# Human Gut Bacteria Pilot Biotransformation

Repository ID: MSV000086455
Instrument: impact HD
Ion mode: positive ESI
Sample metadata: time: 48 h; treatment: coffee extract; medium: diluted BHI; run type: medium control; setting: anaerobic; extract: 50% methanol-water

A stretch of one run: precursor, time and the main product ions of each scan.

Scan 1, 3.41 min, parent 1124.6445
mzs = [926.5052, 927.5078, 1124.6461, 781.4640, 583.3223, 782.4683, 584.3248, 928.5105, 455.2565, 344.1680, 472.2346, 653.4034, 342.1670, 783.4687]
intensities = [100, 50, 49, 45, 40, 21, 14, 13, 11, 11, 10, 10, 9, 6]

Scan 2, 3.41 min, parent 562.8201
mzs = [344.1686, 171.1172, 227.0785, 455.2603, 199.0799, 199.1160, 342.1671, 245.1038, 229.0936, 472.2856, 326.1544, 427.2621, 555.3264, 292.1483]
intensities = [100, 83, 78, 70, 50, 38, 38, 31, 29, 28, 24, 23, 22, 21]

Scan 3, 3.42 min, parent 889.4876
mzs = [383.2182, 627.3500, 229.1305, 384.2210, 889.4890, 628.3552, 263.1193, 245.1062, 286.1578, 360.1795, 217.1083, 399.1919, 530.2974, 385.2246]
intensities = [100, 36, 26, 21, 20, 14, 11, 10, 9, 9, 7, 6, 4, 4]

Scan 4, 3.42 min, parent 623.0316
mzs = [623.0316, 540.0035, 477.9844, 558.0134, 393.9599, 475.9887, 415.9634, 455.9784, 413.9679, 541.0054, 331.9383, 351.9457, 457.9764, 478.9845]
intensities = [100, 77, 29, 29, 15, 14, 13, 12, 10, 9, 7, 5, 5, 4]

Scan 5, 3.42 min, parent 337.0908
mzs = [197.9464, 215.9593, 110.0281, 179.9327, 101.9046, 119.9199, 137.9342, 337.0912, 292.9653, 244.1405, 155.9462, 147.0768, 70.0108, 129.0634]
intensities = [100, 99, 53, 50, 49, 21, 15, 13, 12, 11, 9, 9, 8, 8]

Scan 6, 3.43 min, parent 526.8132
mzs = [229.1301, 129.0635, 441.7592, 86.0472, 155.0471, 398.7378, 110.0278, 70.0100, 169.1025, 230.1368, 183.1175, 116.0264, 154.9508, 197.9464]
intensities = [100, 18, 17, 16, 14, 14, 12, 11, 10, 10, 9, 8, 8, 8]

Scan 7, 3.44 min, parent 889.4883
mzs = [383.2182, 627.3510, 229.1302, 384.2222, 889.4884, 628.3516, 286.1579, 263.1190, 245.1054, 217.1074, 360.1799, 399.1939, 530.2952, 235.1204]
intensities = [100, 37, 25, 23, 16, 12, 12, 11, 10, 10, 9, 5, 5, 4]

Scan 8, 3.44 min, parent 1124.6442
mzs = [926.5057, 927.5077, 781.4664, 1124.6464, 583.3243, 782.4656, 928.5140, 584.3238, 455.2572, 472.2332, 342.1664, 344.1668, 585.3264, 653.4033]
intensities = [100, 55, 51, 50, 36, 23, 19, 13, 10, 10, 9, 8, 7, 6]

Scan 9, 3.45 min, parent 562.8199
mzs = [344.1690, 171.1170, 227.0788, 455.2611, 199.0795, 199.1154, 342.1700, 472.2847, 120.0395, 326.1581, 70.0114, 427.2623, 245.1053, 292.1490]
intensities = [100, 77, 61, 50, 46, 41, 38, 34, 33, 31, 31, 29, 29, 24]

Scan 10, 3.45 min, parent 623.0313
mzs = [623.0316, 540.0032, 477.9835, 558.0134, 475.9893, 455.9812, 393.9611, 415.9634, 541.0052, 351.9485, 413.9666, 331.9381, 353.9425, 289.9266]
intensities = [100, 76, 29, 28, 15, 13, 13, 11, 11, 8, 8, 6, 5, 5]

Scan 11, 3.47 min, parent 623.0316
mzs = [623.0325, 540.0027, 558.0140, 477.9830, 475.9870, 393.9604, 455.9817, 413.9651, 415.9642, 541.0074, 331.9398, 351.9469, 457.9769, 289.9248]
intensities = [100, 85, 32, 28, 18, 16, 13, 10, 9, 9, 8, 7, 7, 5]

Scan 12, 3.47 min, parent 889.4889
mzs = [383.2185, 627.3510, 229.1309, 384.2210, 889.4891, 628.3554, 286.1575, 245.1066, 263.1186, 217.1078, 360.1841, 530.2979, 235.1195, 230.1345]
intensities = [100, 41, 23, 20, 19, 16, 13, 11, 8, 8, 6, 6, 5, 5]

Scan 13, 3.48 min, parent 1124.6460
mzs = [926.5043, 927.5093, 781.4651, 1124.6501, 583.3230, 928.5063, 782.4616, 584.3241, 472.2351, 344.1673, 653.4058, 342.1671, 585.3326, 455.2560]
intensities = [100, 49, 47, 42, 26, 21, 15, 14, 12, 11, 11, 10, 6, 5]

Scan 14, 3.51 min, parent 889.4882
mzs = [383.2174, 627.3508, 229.1310, 889.4864, 384.2208, 217.1063, 628.3519, 245.1073, 360.1810, 286.1586, 235.1216, 155.0473, 263.1152, 629.3451]
intensities = [100, 38, 23, 20, 15, 13, 10, 10, 9, 9, 7, 7, 6, 5]

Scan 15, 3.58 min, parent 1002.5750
mzs = [383.2182, 627.3536, 1002.5774, 628.3519, 790.4169, 384.2179, 408.1789, 286.1567, 245.0995, 399.1940, 136.0410, 376.2139, 791.4182, 385.2272]
intensities = [100, 51, 28, 20, 16, 14, 11, 10, 10, 10, 9, 8, 8, 7]

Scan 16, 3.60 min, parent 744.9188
mzs = [229.1303, 169.1019, 437.1965, 409.2007, 338.1207, 197.1016, 438.1987, 550.2830, 230.1334, 686.4049, 339.1262, 624.8834, 607.3120, 441.7549]
intensities = [100, 56, 55, 38, 31, 21, 18, 17, 14, 10, 10, 9, 9, 8]

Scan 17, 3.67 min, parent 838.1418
mzs = [245.0912, 583.3234, 653.3644, 453.2376, 638.3523, 827.4359, 246.0953, 584.3298, 342.1669, 455.2576, 636.3420, 296.1781, 340.1493, 545.7992]
intensities = [100, 30, 16, 13, 12, 12, 12, 11, 10, 9, 9, 7, 7, 6]

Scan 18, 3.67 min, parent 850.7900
mzs = [245.0899, 226.0955, 340.1477, 453.2382, 173.0969, 783.7621, 454.2399, 425.2469, 201.0965, 653.3618, 341.1550, 246.0929, 115.0451, 784.4160]
intensities = [100, 50, 49, 38, 32, 18, 18, 16, 15, 14, 13, 11, 11, 10]

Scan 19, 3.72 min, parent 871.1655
mzs = [344.1693, 653.3652, 583.3202, 453.2371, 227.0775, 345.1717, 455.2585, 340.1492, 584.3242, 654.3652, 638.3500, 342.1657, 229.0934, 635.3478]
intensities = [100, 34, 32, 23, 23, 22, 17, 14, 13, 12, 11, 10, 10, 9]

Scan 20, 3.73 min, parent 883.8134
mzs = [344.1675, 340.1469, 453.2365, 226.0925, 173.0963, 425.2451, 653.3627, 227.0794, 454.2400, 817.1086, 86.0476, 198.0966, 201.0949, 345.1699]
intensities = [100, 49, 37, 36, 24, 23, 23, 17, 15, 15, 15, 14, 14, 10]

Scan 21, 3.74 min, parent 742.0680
mzs = [200.1128, 666.0291, 155.0844, 211.1173, 666.6999, 183.0833, 634.0122, 70.0120, 86.0483, 666.3595, 226.0919, 344.1653, 126.0164, 183.1159]
intensities = [100, 18, 15, 15, 14, 11, 11, 10, 10, 10, 9, 8, 8, 7]

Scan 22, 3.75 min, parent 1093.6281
mzs = [344.1689, 926.5059, 345.1693, 583.3223, 927.5074, 227.0772, 472.2377, 928.5021, 1032.6206, 584.3251, 326.1560, 346.1719, 455.2623, 454.2214]
intensities = [100, 47, 18, 18, 17, 11, 10, 8, 7, 7, 6, 5, 4, 4]

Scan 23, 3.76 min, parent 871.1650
mzs = [344.1688, 583.3193, 227.0775, 653.3683, 638.3506, 453.2411, 199.0816, 342.1697, 584.3231, 636.3468, 229.0951, 345.1728, 455.2610, 472.2307]
intensities = [100, 35, 24, 24, 17, 14, 13, 12, 12, 11, 10, 10, 9, 9]

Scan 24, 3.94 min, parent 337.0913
mzs = [215.9587, 197.9459, 179.9323, 101.9039, 119.9193, 110.0277, 337.0920, 137.9323, 292.9691, 84.0307, 98.9292, 155.9473, 120.0395, 129.0633]
intensities = [100, 79, 35, 35, 21, 17, 17, 10, 9, 9, 9, 8, 8, 6]

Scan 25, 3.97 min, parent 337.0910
mzs = [215.9593, 197.9460, 101.9042, 179.9331, 119.9185, 337.0914, 110.0271, 244.1443, 216.9607, 182.9212, 292.9680, 274.9529, 201.0121, 275.9688]
intensities = [100, 64, 42, 40, 28, 23, 23, 11, 9, 6, 6, 6, 6, 6]

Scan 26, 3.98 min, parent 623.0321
mzs = [623.0322, 540.0032, 477.9839, 558.0147, 475.9882, 455.9807, 393.9598, 415.9622, 541.0054, 413.9690, 331.9398, 351.9463, 353.9442, 457.9774]
intensities = [100, 74, 29, 27, 15, 14, 12, 11, 9, 9, 7, 5, 5, 4]

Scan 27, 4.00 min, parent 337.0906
mzs = [215.9588, 197.9459, 101.9044, 179.9328, 337.0909, 110.0279, 119.9180, 292.9677, 98.9299, 84.0307, 137.9323, 70.0100, 199.9419, 155.9454]
intensities = [100, 81, 54, 40, 27, 25, 18, 13, 11, 11, 10, 9, 9, 9]

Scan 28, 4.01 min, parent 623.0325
mzs = [623.0319, 540.0030, 477.9822, 558.0154, 393.9605, 455.9802, 475.9875, 413.9699, 541.0070, 415.9635, 331.9400, 351.9461, 457.9721, 478.9858]
intensities = [100, 78, 32, 26, 15, 14, 13, 10, 8, 7, 7, 6, 5, 4]

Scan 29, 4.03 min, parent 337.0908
mzs = [215.9587, 197.9465, 101.9039, 179.9345, 119.9190, 337.0924, 110.0266, 292.9699, 98.9299, 137.9330, 70.0107, 84.0302, 198.9494, 244.1450]
intensities = [100, 98, 51, 38, 32, 25, 19, 15, 13, 11, 10, 9, 7, 7]

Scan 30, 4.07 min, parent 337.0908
mzs = [215.9587, 197.9469, 101.9037, 179.9332, 110.0271, 119.9186, 337.0898, 292.9688, 137.9319, 129.0607, 244.1405, 98.9301, 216.9573, 155.9455]
intensities = [100, 63, 37, 34, 24, 20, 18, 11, 11, 7, 5, 5, 5, 5]

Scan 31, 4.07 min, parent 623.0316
mzs = [623.0320, 540.0037, 477.9843, 558.0142, 393.9592, 475.9893, 455.9822, 413.9669, 415.9624, 331.9410, 541.0074, 457.9790, 351.9476, 289.9235]
intensities = [100, 74, 31, 29, 16, 15, 14, 12, 12, 8, 7, 7, 6, 5]

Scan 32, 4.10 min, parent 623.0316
mzs = [623.0321, 540.0031, 477.9833, 558.0139, 393.9608, 475.9885, 455.9796, 415.9655, 541.0059, 413.9681, 331.9402, 351.9464, 289.9264, 457.9764]
intensities = [100, 90, 40, 37, 24, 22, 17, 14, 13, 11, 9, 7, 6, 6]

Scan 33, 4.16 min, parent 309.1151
mzs = [309.1137, 188.9357, 170.9222, 152.9103, 190.9341, 172.9221, 74.8783, 154.9070, 206.9517, 154.9528, 196.9829, 136.9346, 116.0311, 214.9947]
intensities = [100, 67, 52, 40, 19, 18, 11, 8, 8, 6, 6, 5, 5, 5]

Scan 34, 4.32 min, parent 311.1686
mzs = [209.0908, 170.9236, 188.9348, 153.0190, 237.0888, 191.0780, 111.0009, 210.0955, 152.9089, 125.0196, 181.0188, 163.0786, 181.0916, 154.9060]
intensities = [100, 16, 15, 15, 14, 13, 13, 10, 7, 7, 6, 6, 5, 5]

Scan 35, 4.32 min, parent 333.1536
mzs = [149.0229, 215.9592, 194.9706, 333.1540, 197.9472, 98.9301, 176.9584, 101.9045, 179.9338, 104.9885, 116.9422, 155.9471, 150.0283, 152.9723]
intensities = [100, 66, 65, 58, 48, 42, 39, 33, 28, 27, 13, 11, 11, 10]

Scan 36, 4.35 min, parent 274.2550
mzs = [274.2557, 256.2443, 88.0263, 98.9299, 116.9425, 194.9726, 230.2229, 70.0103, 102.0421, 176.9580, 106.0423, 148.9758, 152.9704, 257.2548]
intensities = [100, 14, 13, 12, 11, 9, 6, 4, 4, 4, 4, 3, 3, 3]

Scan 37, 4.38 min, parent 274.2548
mzs = [274.2549, 256.2447, 98.9294, 116.9433, 70.0114, 134.9575, 152.8956, 88.0245, 107.9213, 215.9559, 101.9061, 170.9212, 106.0412, 110.0256]
intensities = [100, 21, 13, 10, 10, 7, 7, 5, 5, 5, 5, 4, 4, 4]

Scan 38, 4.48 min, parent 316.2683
mzs = [149.0240, 194.9702, 98.9293, 134.9574, 104.9881, 212.9846, 176.9580, 95.0389, 81.0192, 109.0575, 96.0430, 116.9429, 179.9389, 150.0267]
intensities = [100, 63, 41, 37, 37, 27, 27, 23, 16, 15, 14, 13, 11, 10]

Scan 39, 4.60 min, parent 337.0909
mzs = [215.9601, 197.9466, 101.9031, 337.0927, 179.9325, 119.9193, 199.9424, 292.9688, 137.9345, 98.9291, 110.0274, 252.9470, 129.0634, 196.9641]
intensities = [100, 58, 30, 30, 26, 19, 13, 10, 10, 9, 9, 8, 7, 7]

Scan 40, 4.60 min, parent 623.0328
mzs = [623.0310, 540.0026, 558.0136, 477.9839, 475.9881, 455.9800, 393.9587, 541.0048, 415.9629, 413.9694, 331.9402, 289.9244, 351.9482, 457.9765]
intensities = [100, 73, 25, 25, 17, 12, 11, 8, 8, 7, 6, 5, 4, 3]

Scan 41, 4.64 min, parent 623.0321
mzs = [623.0323, 540.0040, 477.9864, 558.0150, 455.9787, 475.9876, 393.9592, 415.9626, 413.9685, 541.0074, 331.9394, 351.9486, 289.9246]
intensities = [100, 76, 28, 26, 16, 15, 14, 10, 10, 9, 8, 8, 4]

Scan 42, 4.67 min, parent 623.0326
mzs = [623.0314, 540.0030, 477.9852, 558.0145, 475.9873, 393.9593, 413.9689, 415.9624, 455.9810, 331.9390, 351.9484, 541.0071, 559.0135, 478.9818]
intensities = [100, 93, 36, 32, 18, 11, 11, 11, 9, 8, 7, 7, 4, 4]

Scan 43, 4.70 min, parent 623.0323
mzs = [623.0312, 540.0035, 558.0151, 477.9828, 475.9861, 455.9819, 393.9612, 413.9688, 415.9624, 541.0063, 331.9388, 289.9242, 287.9292, 353.9405]
intensities = [100, 79, 25, 25, 15, 12, 11, 10, 9, 9, 9, 5, 5, 5]

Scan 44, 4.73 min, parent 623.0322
mzs = [623.0325, 540.0024, 477.9836, 558.0144, 475.9881, 393.9595, 455.9793, 415.9639, 413.9688, 331.9372, 289.9245, 541.0071, 351.9480, 457.9760]
intensities = [100, 88, 33, 31, 20, 20, 13, 12, 10, 8, 7, 7, 7, 6]

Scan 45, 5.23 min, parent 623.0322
mzs = [623.0316, 540.0033, 477.9840, 558.0143, 393.9612, 475.9848, 455.9794, 415.9652, 413.9682, 541.0001, 351.9480, 331.9397, 559.0213, 353.9406]
intensities = [100, 72, 29, 25, 14, 12, 12, 12, 10, 6, 6, 6, 5, 5]

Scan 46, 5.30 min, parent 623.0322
mzs = [623.0306, 540.0020, 477.9821, 558.0135, 475.9883, 393.9577, 415.9634, 455.9752, 351.9459, 413.9680, 541.0035, 331.9372, 289.9252, 416.9452]
intensities = [100, 75, 36, 22, 17, 14, 10, 10, 8, 8, 7, 5, 5, 4]

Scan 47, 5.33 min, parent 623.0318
mzs = [623.0330, 540.0011, 477.9836, 558.0147, 393.9617, 475.9858, 455.9797, 415.9654, 331.9388, 413.9675, 541.0029, 353.9449, 351.9448, 373.9543]
intensities = [100, 75, 36, 26, 19, 17, 15, 11, 10, 10, 8, 6, 5, 4]

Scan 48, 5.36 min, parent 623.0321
mzs = [623.0335, 540.0016, 558.0127, 477.9830, 393.9591, 475.9880, 455.9803, 331.9386, 415.9633, 413.9674, 351.9437, 541.0063, 289.9249, 457.9749]
intensities = [100, 86, 34, 29, 18, 17, 14, 14, 14, 13, 9, 8, 7, 7]

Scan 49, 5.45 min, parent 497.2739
mzs = [497.2745, 441.2072, 104.9487, 442.2175, 128.9157, 353.0807, 385.1454]
intensities = [100, 24, 10, 6, 5, 4, 4]

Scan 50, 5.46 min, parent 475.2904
mzs = [363.1604, 307.0915, 251.0238, 364.1626, 308.0991, 252.0260, 419.2228, 104.9496, 253.0277, 309.0947, 473.3326, 261.0335]
intensities = [100, 97, 85, 31, 18, 14, 10, 7, 5, 5, 4, 4]

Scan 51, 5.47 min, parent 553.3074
mzs = [363.1594, 307.0927, 419.2264, 364.1619, 251.0255, 308.0981, 420.2302, 551.3534, 475.2923, 550.6240, 421.2282, 128.9121, 304.9510, 104.9479]
intensities = [100, 45, 26, 24, 22, 15, 11, 9, 6, 6, 5, 4, 3, 3]

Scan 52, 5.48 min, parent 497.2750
mzs = [497.2759, 441.2068, 442.2129, 128.9125, 104.9487, 186.9625, 321.2288]
intensities = [100, 24, 11, 7, 6, 3, 3]

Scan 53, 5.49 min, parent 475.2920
mzs = [307.0931, 251.0245, 363.1606, 308.0964, 364.1632, 252.0285, 473.3390, 419.2248, 269.0421, 128.9136, 325.1070, 228.9620, 319.1367, 309.0978]
intensities = [100, 91, 74, 15, 12, 11, 11, 5, 3, 3, 2, 2, 2, 2]

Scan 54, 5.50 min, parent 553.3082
mzs = [363.1598, 307.0913, 419.2299, 364.1630, 251.0263, 420.2285, 308.0978, 475.2881, 228.9602, 550.6232, 551.3637, 551.6234, 252.0275, 304.9515]
intensities = [100, 47, 27, 21, 17, 11, 8, 6, 5, 4, 4, 3, 3, 3]

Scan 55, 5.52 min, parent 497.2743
mzs = [497.2754, 441.2128, 442.2145, 104.9463, 186.9628, 118.9298]
intensities = [100, 23, 10, 4, 4, 2]

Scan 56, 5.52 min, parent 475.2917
mzs = [251.0255, 307.0925, 363.1608, 308.0965, 364.1652, 252.0302, 419.2230, 309.1003, 253.0333, 147.0787, 365.1678, 473.3385, 269.0387, 184.8599]
intensities = [100, 98, 85, 21, 17, 9, 8, 5, 5, 5, 4, 4, 4, 3]

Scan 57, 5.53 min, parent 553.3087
mzs = [363.1596, 307.0945, 419.2255, 364.1649, 251.0261, 475.2890, 308.0964, 420.2274, 550.6205, 365.1678, 476.2945, 252.0294, 381.1696, 224.9127]
intensities = [100, 57, 27, 23, 15, 12, 10, 7, 4, 4, 4, 3, 2, 2]

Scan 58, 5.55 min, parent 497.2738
mzs = [497.2750, 441.2095, 442.2115, 104.9482, 186.9645, 184.8582, 385.1503, 109.0581]
intensities = [100, 30, 12, 3, 3, 3, 2, 2]

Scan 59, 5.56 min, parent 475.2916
mzs = [307.0933, 251.0252, 363.1608, 364.1636, 308.0972, 252.0302, 419.2260, 473.3372, 147.0800, 325.1071, 365.1656, 269.0363, 128.9148]
intensities = [100, 90, 83, 21, 19, 11, 8, 6, 4, 3, 3, 3, 3]

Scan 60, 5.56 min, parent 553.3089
mzs = [363.1605, 307.0919, 419.2260, 364.1637, 251.0244, 420.2295, 308.0979, 475.2928, 550.6232, 551.6294, 365.1663, 304.9492]
intensities = [100, 52, 31, 21, 15, 10, 9, 6, 4, 4, 3, 2]

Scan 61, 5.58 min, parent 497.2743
mzs = [497.2751, 441.2088, 442.2119, 104.9477, 385.1418, 309.1097, 128.9126, 337.0877, 365.1649, 268.9763, 364.1606, 172.9474, 235.0286]
intensities = [100, 23, 7, 2, 2, 1, 1, 1, 1, 1, 1, 1, 1]

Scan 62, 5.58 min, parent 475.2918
mzs = [307.0931, 363.1595, 251.0257, 364.1638, 308.0966, 252.0278, 419.2291, 325.1030, 365.1659, 381.1690]
intensities = [100, 84, 73, 17, 12, 11, 7, 3, 2, 2]

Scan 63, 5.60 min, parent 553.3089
mzs = [363.1603, 307.0929, 419.2272, 364.1637, 251.0246, 308.0951, 420.2318, 475.2923, 550.6238, 252.0278, 365.1655, 78.9702, 381.1711]
intensities = [100, 48, 25, 22, 17, 8, 6, 5, 3, 3, 3, 2, 2]

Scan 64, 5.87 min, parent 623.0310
mzs = [623.0328, 540.0038, 558.0129, 477.9828, 475.9877, 393.9613, 455.9789, 413.9680, 228.9610, 415.9661, 331.9357, 541.0067, 478.9860, 391.9640]
intensities = [100, 71, 26, 25, 16, 12, 11, 9, 8, 8, 6, 6, 4, 4]

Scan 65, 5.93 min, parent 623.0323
mzs = [540.0030, 623.0326, 558.0125, 477.9829, 475.9872, 393.9596, 455.9783, 413.9647, 415.9630, 228.9595, 331.9386, 541.0045, 353.9448, 351.9467]
intensities = [100, 97, 30, 29, 15, 13, 13, 12, 11, 9, 6, 6, 5, 4]

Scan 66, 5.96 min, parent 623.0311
mzs = [623.0318, 540.0027, 477.9823, 558.0145, 475.9872, 393.9571, 413.9662, 455.9806, 415.9627, 541.0033, 331.9353, 351.9486, 353.9398, 228.9585]
intensities = [100, 78, 26, 25, 16, 15, 13, 11, 9, 9, 7, 6, 5, 5]

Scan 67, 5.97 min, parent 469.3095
mzs = [469.3061, 184.8587, 128.9153, 186.9660, 212.2097, 222.9426, 310.2906]
intensities = [100, 11, 3, 3, 3, 3, 3]

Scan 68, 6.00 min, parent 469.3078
mzs = [469.3066, 184.8580, 128.9103, 385.2579, 266.8725, 222.9512, 297.1247]
intensities = [100, 21, 6, 6, 5, 5, 5]

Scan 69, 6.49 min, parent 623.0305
mzs = [623.0315, 540.0029, 477.9841, 558.0181, 475.9854, 393.9586, 541.0023, 455.9868, 184.8588, 413.9649, 415.9708, 331.9359, 351.9510, 289.9253]
intensities = [100, 71, 25, 19, 14, 12, 11, 10, 10, 7, 6, 6, 4, 4]

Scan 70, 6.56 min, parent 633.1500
mzs = [633.1510, 329.2282, 184.8601, 346.7757, 347.7755, 284.7948, 357.0621, 631.4803, 355.0567, 107.9191, 123.0017, 285.9910, 301.0506, 324.7956]
intensities = [100, 28, 25, 16, 11, 9, 7, 7, 6, 5, 5, 5, 5, 5]

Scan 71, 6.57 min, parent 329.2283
mzs = [184.8586, 329.2253, 185.8578, 327.3649]
intensities = [100, 18, 9, 6]

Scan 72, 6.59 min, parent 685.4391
mzs = [685.4379, 519.2581, 346.7819, 184.8604, 520.2518, 284.7950, 285.7932, 163.9821, 546.4639, 523.4753, 347.7835, 683.4219]
intensities = [100, 5, 3, 2, 2, 2, 1, 1, 1, 1, 1, 1]

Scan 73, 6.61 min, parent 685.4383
mzs = [685.4384, 519.2545, 184.8606, 163.9778, 284.7941, 446.7116, 520.2606, 346.7771, 385.1718, 369.1765, 162.8739, 425.7647]
intensities = [100, 8, 4, 4, 3, 2, 2, 2, 2, 1, 1, 1]

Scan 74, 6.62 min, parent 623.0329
mzs = [623.0329, 540.0043, 477.9837, 558.0130, 475.9834, 184.8594, 541.0045, 455.9805, 393.9623, 415.9652, 351.9416, 284.7968, 413.9670, 331.9384]
intensities = [100, 84, 30, 21, 15, 14, 13, 11, 11, 10, 9, 9, 8, 6]

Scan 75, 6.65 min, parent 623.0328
mzs = [540.0021, 623.0336, 477.9835, 558.0139, 184.8585, 455.9787, 393.9641, 351.9448, 541.0107, 331.9380, 475.9859, 413.9549, 291.9191, 559.0182]
intensities = [100, 97, 34, 32, 21, 15, 12, 10, 9, 9, 8, 8, 6, 6]

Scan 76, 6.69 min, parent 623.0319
mzs = [623.0301, 540.0036, 477.9890, 184.8586, 558.0186, 393.9597, 475.9893, 413.9698, 455.9784, 541.0023, 415.9620, 351.9482, 162.8731, 331.9358]
intensities = [100, 91, 26, 25, 25, 13, 11, 10, 9, 9, 8, 8, 7, 7]

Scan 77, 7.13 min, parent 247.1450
mzs = [124.0460, 148.0519, 184.8595, 165.0813, 83.0112, 80.8964, 107.9239, 104.9482, 107.0161, 125.0497]
intensities = [100, 33, 21, 10, 8, 7, 6, 6, 5, 5]

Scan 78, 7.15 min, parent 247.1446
mzs = [124.0458, 148.0501, 165.0784, 184.8593, 80.8951, 125.0538, 185.8586, 107.0147, 149.0583]
intensities = [100, 14, 13, 13, 6, 5, 5, 5, 5]

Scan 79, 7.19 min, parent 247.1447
mzs = [124.0463, 148.0502, 165.0785, 184.8602, 83.0124, 125.0492, 186.8602, 162.8746, 185.8584, 104.9463, 166.9769]
intensities = [100, 30, 13, 13, 8, 8, 6, 6, 6, 5, 5]

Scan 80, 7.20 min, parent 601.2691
mzs = [519.2574, 520.2621, 184.8595, 284.7955, 346.7740, 521.2688, 266.8724, 185.8616, 599.4939, 545.4476, 320.2444, 599.5543, 579.9305, 80.8959]
intensities = [100, 33, 22, 7, 5, 5, 5, 5, 4, 4, 3, 3, 3, 3]

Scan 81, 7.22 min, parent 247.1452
mzs = [124.0465, 148.0514, 125.0526, 184.8596, 165.0792, 107.0165, 107.9230, 185.8594]
intensities = [100, 26, 15, 15, 13, 12, 5, 4]

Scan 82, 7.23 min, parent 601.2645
mzs = [519.2595, 520.2615, 184.8604, 521.2701, 132.9471, 185.8605, 599.4557, 371.1532, 175.0044, 180.0439, 204.9119, 268.9797, 529.5025, 346.7818]
intensities = [100, 40, 14, 5, 4, 4, 4, 3, 3, 3, 3, 3, 3, 3]

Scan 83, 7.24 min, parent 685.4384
mzs = [685.4381, 519.2610, 184.8595, 520.2574, 683.5616, 683.3594]
intensities = [100, 3, 2, 1, 1, 1]

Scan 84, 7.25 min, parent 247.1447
mzs = [124.0460, 184.8596, 148.0491, 107.9259, 165.0820, 107.0156, 149.0556]
intensities = [100, 26, 23, 9, 7, 7, 5]

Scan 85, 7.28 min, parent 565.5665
mzs = [282.2616, 310.2946, 184.8588, 327.3229, 299.2892, 283.2637, 309.3092, 311.2986, 565.5693, 328.3297, 237.0871, 563.3249, 300.2956, 281.2740]
intensities = [100, 99, 36, 25, 23, 20, 12, 12, 11, 10, 7, 6, 6, 6]

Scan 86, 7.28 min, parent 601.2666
mzs = [519.2610, 520.2605, 184.8578, 104.9474, 521.2582, 284.7926, 186.9651, 175.0029, 185.8603, 182.8624, 190.9962, 202.8704, 522.2970, 226.8577]
intensities = [100, 36, 12, 9, 8, 7, 7, 5, 4, 3, 3, 3, 3, 2]

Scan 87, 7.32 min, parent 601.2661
mzs = [519.2557, 520.2627, 184.8596, 521.2647, 599.4850, 118.9301, 122.9995, 186.9654, 185.8595, 160.9869, 80.8984, 337.0912, 284.7944, 104.9459]
intensities = [100, 40, 16, 8, 5, 4, 4, 4, 3, 3, 3, 3, 3, 3]

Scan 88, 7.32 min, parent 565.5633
mzs = [282.2597, 310.2934, 184.8610, 299.2871, 327.3224, 311.2980, 283.2629, 281.2766, 309.3103, 563.3759, 132.9480, 562.5339, 107.9216, 186.9655]
intensities = [100, 85, 45, 36, 35, 32, 16, 13, 13, 9, 8, 7, 7, 7]

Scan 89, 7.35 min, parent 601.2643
mzs = [519.2577, 520.2604, 184.8613, 132.9491, 521.2623, 284.7985, 599.4958, 266.8733, 104.9500, 172.9493, 337.0860, 267.1002, 404.7370, 244.9351]
intensities = [100, 48, 12, 6, 6, 5, 5, 4, 4, 4, 4, 3, 3, 3]

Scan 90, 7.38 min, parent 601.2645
mzs = [519.2603, 520.2596, 184.8610, 107.9223, 521.2621, 266.8699, 346.7756, 186.9645, 337.0884, 175.0035, 271.0920, 599.5364, 599.4995, 271.9508]
intensities = [100, 34, 9, 7, 6, 4, 3, 3, 3, 3, 2, 2, 2, 2]

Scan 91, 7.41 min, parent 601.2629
mzs = [519.2568, 520.2626, 184.8600, 521.2617, 284.8018, 599.4962, 205.0104, 64.9213, 186.9669, 176.0383, 599.3201, 337.0971, 172.9431, 266.8705]
intensities = [100, 43, 6, 4, 4, 4, 3, 3, 3, 3, 3, 3, 3, 2]
